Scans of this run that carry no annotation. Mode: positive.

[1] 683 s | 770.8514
strong (>30%): 226.951 90.977 74.097
medium (5-30%): 303.337 191.179 158.964 95.086 57.071
weak (<5%): 362.926 294.939 253.195 159.117 109.101 75.100

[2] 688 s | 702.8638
strong (>30%): 226.951 158.964 90.977 74.097
medium (5-30%): 362.925 191.180 133.085 89.060 57.070
weak (<5%): 303.320 227.954 109.101 95.086 81.070

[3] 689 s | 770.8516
strong (>30%): 226.951 158.964 90.977 74.097
medium (5-30%): 362.926 303.322 57.071
weak (<5%): 227.955 191.179 95.086 75.100

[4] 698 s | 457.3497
strong (>30%): 457.352
medium (5-30%): 303.323 216.954 90.977 74.097
weak (<5%): 376.757 264.978 198.218 184.889 178.991 129.988 106.991 50.899

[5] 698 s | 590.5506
strong (>30%): 74.097
medium (5-30%): 216.858 191.179 57.071
weak (<5%): 109.101 95.086 75.100

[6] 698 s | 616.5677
strong (>30%): 74.097
medium (5-30%): 191.179 89.060 75.100 57.071
weak (<5%): 109.101

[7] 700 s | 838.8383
strong (>30%): 226.951 158.964 90.977 74.097
medium (5-30%): 362.925 303.343
weak (<5%): 430.911 294.940 253.195 227.955 191.179 135.117 109.102 107.086 95.086 81.070

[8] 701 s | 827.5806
strong (>30%): 827.575 74.097
medium (5-30%): 226.951 191.178 90.977 81.070 75.100
weak (<5%): 357.204 253.194 158.964 135.117 133.101 123.116 109.101 107.086 95.086 69.070

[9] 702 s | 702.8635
strong (>30%): 226.951 158.964 90.977 74.097
medium (5-30%): 191.180 89.060 57.071
weak (<5%): 362.927 294.938 227.954 133.086

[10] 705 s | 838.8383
strong (>30%): 226.951 158.964 90.977 74.097
medium (5-30%): 430.911 362.926 294.938
weak (<5%): 303.320 227.954 191.178 135.117

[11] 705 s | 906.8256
strong (>30%): 226.951 158.964 90.977 74.097
medium (5-30%): 430.913 362.926 294.939
weak (<5%): 227.955 191.179 95.086 81.070

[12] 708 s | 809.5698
strong (>30%): 512.379 511.376 74.097
medium (5-30%): 513.379 265.962 226.951 197.975 158.964 129.988 90.977 57.071
weak (<5%): 552.403 191.180 95.086

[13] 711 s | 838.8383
strong (>30%): 226.951 158.964 90.977 74.097
medium (5-30%): 362.926 294.941
weak (<5%): 430.912 227.954

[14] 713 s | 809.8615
strong (>30%): 265.962 226.952 129.988 74.097
medium (5-30%): 197.974 191.179 158.964 95.086 90.977 57.071
weak (<5%): 253.194 173.132 135.116 133.102 131.085 109.101 81.070 75.100

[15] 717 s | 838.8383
strong (>30%): 226.951 158.964 90.977 74.097
medium (5-30%): 362.926 294.939
weak (<5%): 430.914 227.955 191.179

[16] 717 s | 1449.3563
strong (>30%): 1449.358
medium (5-30%): 430.915 362.927 226.951
weak (<5%): 1434.344 566.891 498.902 361.027 357.070 356.069 301.060 299.064 286.011 285.010 161.145 161.051 161.034 158.964

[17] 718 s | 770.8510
strong (>30%): 226.951 158.964 90.977
medium (5-30%): 362.926 74.097
weak (<5%): 227.955 217.137 57.071

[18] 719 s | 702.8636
strong (>30%): 226.951 158.964 90.977
medium (5-30%): 89.060 74.097
weak (<5%): 362.926 227.954 191.179

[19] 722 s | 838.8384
strong (>30%): 226.952 158.964 90.977
medium (5-30%): 362.926 294.938 74.097
weak (<5%): 430.912 227.955

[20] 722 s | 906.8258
strong (>30%): 226.952 158.964 90.977
medium (5-30%): 430.913 362.926 74.097
weak (<5%): 303.317 294.939 227.955 191.180

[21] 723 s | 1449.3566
strong (>30%): 1449.356
medium (5-30%): 226.952
weak (<5%): 1434.334 566.888 498.904 430.912 362.926 361.028 357.070 301.061 299.062 294.940 287.008 285.009 167.056 161.145 161.034 158.964

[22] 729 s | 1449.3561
strong (>30%): 1449.357
medium (5-30%): 226.951
weak (<5%): 1434.348 566.890 498.903 430.914 362.926 357.068 355.068 303.336 301.060 299.062 287.008 285.010 167.056 161.145 161.034 158.964

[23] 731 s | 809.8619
strong (>30%): 265.963 129.988 74.097
medium (5-30%): 226.951 197.975 158.964 95.086 90.977 57.071
weak (<5%): 191.179 173.132 159.117 133.101 109.101 81.070 75.100

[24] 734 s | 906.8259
strong (>30%): 226.951 158.964 90.977
medium (5-30%): 430.913 362.926 294.938 74.097
weak (<5%): 227.954

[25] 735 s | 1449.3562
strong (>30%): 1449.357
medium (5-30%): 430.913 362.927 226.952 158.964
weak (<5%): 566.892 498.901 361.027 357.070 355.071 301.061 300.065 299.063 287.008 285.011 167.056 161.145 161.034

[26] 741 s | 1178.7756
strong (>30%): 226.951 158.964
medium (5-30%): 498.901 430.914 362.926 90.977
weak (<5%): 294.938 227.954

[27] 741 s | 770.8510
strong (>30%): 226.951 158.964 90.977
medium (5-30%): 362.926 74.097
weak (<5%): 294.939 227.955

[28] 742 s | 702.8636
strong (>30%): 226.951 158.964 90.977
medium (5-30%): 89.060 74.097
weak (<5%): 362.925 227.955

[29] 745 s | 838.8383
strong (>30%): 226.951 158.964 90.977
medium (5-30%): 362.926 74.097
weak (<5%): 430.915 294.939 227.955

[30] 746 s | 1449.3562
strong (>30%): 1449.358
medium (5-30%): 430.915 362.926 226.951 158.964
weak (<5%): 1434.342 634.882 566.889 498.904 357.070 303.335 301.061 300.064 294.940 287.009 285.011 161.145 161.034

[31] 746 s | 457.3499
strong (>30%): 457.352
medium (5-30%): 184.888 129.987 74.097
weak (<5%): 426.440 342.103 253.212 252.875 109.101 103.907 90.977 73.029 69.071 66.894 64.978

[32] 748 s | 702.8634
strong (>30%): 226.951 158.964 90.977
medium (5-30%): 362.927 74.097
weak (<5%): 227.955 89.060

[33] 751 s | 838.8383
strong (>30%): 226.951 158.964 90.977
medium (5-30%): 430.913 362.926 74.097
weak (<5%): 294.938 227.954

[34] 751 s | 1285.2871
strong (>30%): 1285.288
medium (5-30%): 430.914 401.937 265.962 226.952 158.964 129.987 90.977
weak (<5%): 537.912 498.908 469.928 362.926 357.066 287.007 219.165 219.141 197.975 142.916

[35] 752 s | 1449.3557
strong (>30%): 1449.358
medium (5-30%): 430.914 362.927 226.951 158.964
weak (<5%): 634.877 566.886 498.901 356.072 303.324 301.061 299.062 294.940 287.007 286.011 285.010 161.145 161.034

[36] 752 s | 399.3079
strong (>30%): 399.309 129.988 90.977
medium (5-30%): 197.975 158.964 85.998 74.097 62.982
weak (<5%): 265.963

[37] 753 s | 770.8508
strong (>30%): 226.951 158.964 90.977
medium (5-30%): 362.926 74.097
weak (<5%): 294.939 227.955

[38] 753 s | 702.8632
strong (>30%): 226.951 158.964 90.977
medium (5-30%): 362.926
weak (<5%): 227.955 89.060 74.097

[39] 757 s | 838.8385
strong (>30%): 226.951 158.964 90.977
medium (5-30%): 430.914 362.926 294.938 74.097
weak (<5%): 227.954

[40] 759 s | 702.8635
strong (>30%): 226.951 158.964 90.977
medium (5-30%): 362.926 74.097
weak (<5%): 227.955 89.060

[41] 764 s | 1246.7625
strong (>30%): 226.951 158.964
medium (5-30%): 498.901 430.914 362.926 294.939 90.977
weak (<5%): 566.887 227.955

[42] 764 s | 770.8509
strong (>30%): 226.951 158.964 90.977
medium (5-30%): 362.926 74.097
weak (<5%): 294.938 227.955

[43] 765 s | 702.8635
strong (>30%): 226.951 158.964 90.977
medium (5-30%): 362.925 74.097
weak (<5%): 227.955 89.060

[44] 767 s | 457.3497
strong (>30%): 457.351
medium (5-30%): 184.889 129.988 90.977 74.097
weak (<5%): 256.263 223.862 203.180 119.932 109.102 84.021 80.948 74.052 64.978

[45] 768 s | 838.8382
strong (>30%): 226.951 158.964 90.977
medium (5-30%): 430.914 362.926 294.940 74.097
weak (<5%): 227.955

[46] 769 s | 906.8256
strong (>30%): 226.951 158.964 90.977
medium (5-30%): 430.913 362.926 294.939 74.097
weak (<5%): 227.955

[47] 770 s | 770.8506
strong (>30%): 226.951 158.964 90.977
medium (5-30%): 362.927 74.097
weak (<5%): 294.938 227.954

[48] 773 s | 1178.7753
strong (>30%): 226.951 158.964
medium (5-30%): 498.902 430.913 362.926 294.938 90.977
weak (<5%): 566.889 227.954

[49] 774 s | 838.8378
strong (>30%): 226.951 158.964 90.977
medium (5-30%): 362.926 294.939 74.097
weak (<5%): 430.913 227.955

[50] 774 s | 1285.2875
strong (>30%): 1285.288
medium (5-30%): 430.913 401.936 265.962 226.952 158.964 129.988 90.977
weak (<5%): 537.909 498.902 469.927 362.928 357.069 287.007 197.974 191.179 143.027 142.916

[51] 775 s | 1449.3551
strong (>30%): 1449.357
medium (5-30%): 430.914 362.926 226.951 158.964
weak (<5%): 702.867 634.880 566.888 498.899 361.028 301.061 300.063 299.062 294.940 285.011 167.056 161.145 161.034

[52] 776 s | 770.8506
strong (>30%): 226.951 158.964 90.977
medium (5-30%): 362.926 74.097
weak (<5%): 294.940 227.955

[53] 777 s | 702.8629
strong (>30%): 226.951 158.964 90.977
medium (5-30%): 362.926
weak (<5%): 227.955 89.060 74.097

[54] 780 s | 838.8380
strong (>30%): 226.951 158.964 90.977
medium (5-30%): 430.913 362.926 294.938 74.097
weak (<5%): 227.955

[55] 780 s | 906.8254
strong (>30%): 226.951 158.964 90.977
medium (5-30%): 430.914 362.926 294.939 74.097
weak (<5%): 227.954

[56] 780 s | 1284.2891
strong (>30%): 1284.289
medium (5-30%): 430.913 265.962 226.952 217.808 158.964 90.977
weak (<5%): 469.926 401.938 362.928 357.070 301.060 300.064 299.063 287.009 285.010 142.916 129.988

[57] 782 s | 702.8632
strong (>30%): 226.951 158.964 90.977
weak (<5%): 362.926 227.955 89.060 74.097

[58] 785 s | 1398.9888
strong (>30%): 663.452 607.390 551.329 496.269 495.266 439.204 226.951 216.866
medium (5-30%): 664.458 608.395 552.333 440.207 430.913 383.142 362.926 327.080 303.320 158.964

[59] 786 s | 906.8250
strong (>30%): 226.951 158.964 90.977
medium (5-30%): 430.913 362.926 294.939 74.097
weak (<5%): 227.955

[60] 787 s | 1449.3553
strong (>30%): 1449.356
medium (5-30%): 430.913 362.926 226.951 158.964
weak (<5%): 1435.340 1434.345 634.876 566.892 498.900 361.028 357.069 355.072 299.063 287.009 285.010 161.145 161.034

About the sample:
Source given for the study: environmental samples
Mass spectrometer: Q Exactive HF
Preparation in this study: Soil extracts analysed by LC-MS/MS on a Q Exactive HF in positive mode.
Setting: forest
Material: forest soil
Method: positive mode LC-MS/MS, Q Exactive HF
Title: Tuebingen Forest Soil Meta-Metabolome
